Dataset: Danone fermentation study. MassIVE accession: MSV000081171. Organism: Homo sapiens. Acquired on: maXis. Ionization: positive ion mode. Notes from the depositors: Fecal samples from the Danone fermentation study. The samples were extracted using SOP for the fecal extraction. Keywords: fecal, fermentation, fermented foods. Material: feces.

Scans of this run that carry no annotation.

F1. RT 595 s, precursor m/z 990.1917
505.3459 <2> 679.4539 <3> 737.5023 <3> 986.2145 <4> 986.6940 <5> 987.2182 <19> 987.7211 <19> 988.2149 <8> 988.6797 <25> 990.1904 <100>

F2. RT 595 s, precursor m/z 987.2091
117.0910 <11> 389.2513 <14> 505.3339 <12> 563.3796 <15> 621.4294 <11> 679.4691 <23> 969.6572 <12> 984.7083 <16> 985.2385 <12> 987.2070 <100>

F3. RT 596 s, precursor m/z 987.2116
99.0801 <35> 117.0899 <22> 447.2981 <21> 621.4167 <28> 679.4571 <29> 795.5491 <36> 796.5432 <23> 853.5811 <22> 911.6307 <22> 987.2097 <100>

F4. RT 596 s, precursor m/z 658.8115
81.0312 <100> 99.0804 <67> 186.1244 <80> 215.1446 <87> 244.1714 <75> 247.8309 <100> 267.1805 <71> 345.2415 <59> 380.2497 <62> 655.5262 <70>

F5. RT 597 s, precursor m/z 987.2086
99.0799 <18> 117.0920 <16> 175.1344 <17> 505.3338 <16> 563.3801 <15> 621.4255 <16> 737.4976 <17> 795.5417 <16> 911.6221 <18> 987.2088 <100>

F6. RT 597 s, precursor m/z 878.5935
157.1219 <9> 844.5569 <8> 855.5984 <14> 874.6106 <8> 874.6559 <13> 876.1241 <25> 876.5646 <10> 876.6171 <32> 876.6989 <9> 878.5939 <100>

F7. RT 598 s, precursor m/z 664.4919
81.0313 <62> 117.0913 <100> 244.1650 <62> 305.8697 <68> 447.2975 <89> 467.3087 <55> 496.3350 <56> 505.3359 <56> 563.3750 <81> 621.4207 <76>

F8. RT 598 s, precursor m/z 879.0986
597.4044 <18> 855.5805 <8> 856.0816 <9> 875.6319 <18> 875.7037 <9> 876.1156 <26> 876.6129 <17> 876.7028 <31> 877.1194 <19> 879.0977 <100>

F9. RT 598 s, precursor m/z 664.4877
87.0446 <55> 117.0911 <100> 175.1335 <55> 247.8288 <61> 267.1810 <66> 409.2666 <62> 447.2932 <80> 467.3066 <67> 505.3354 <67> 621.4183 <79>

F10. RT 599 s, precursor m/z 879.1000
291.2161 <6> 595.3968 <7> 698.4751 <9> 875.6772 <7> 875.7511 <7> 876.1130 <16> 876.6185 <26> 876.6868 <31> 877.1238 <25> 879.1003 <100>

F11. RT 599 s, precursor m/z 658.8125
117.0920 <100> 186.1252 <75> 233.1754 <81> 247.8270 <63> 267.1787 <95> 325.2202 <65> 409.2679 <77> 438.2881 <76> 467.3120 <95> 496.3289 <69>

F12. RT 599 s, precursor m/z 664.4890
99.0801 <69> 117.0930 <75> 186.1233 <66> 247.8301 <72> 325.2212 <84> 438.2875 <84> 447.2916 <100> 505.3353 <70> 563.3792 <75> 621.4240 <83>
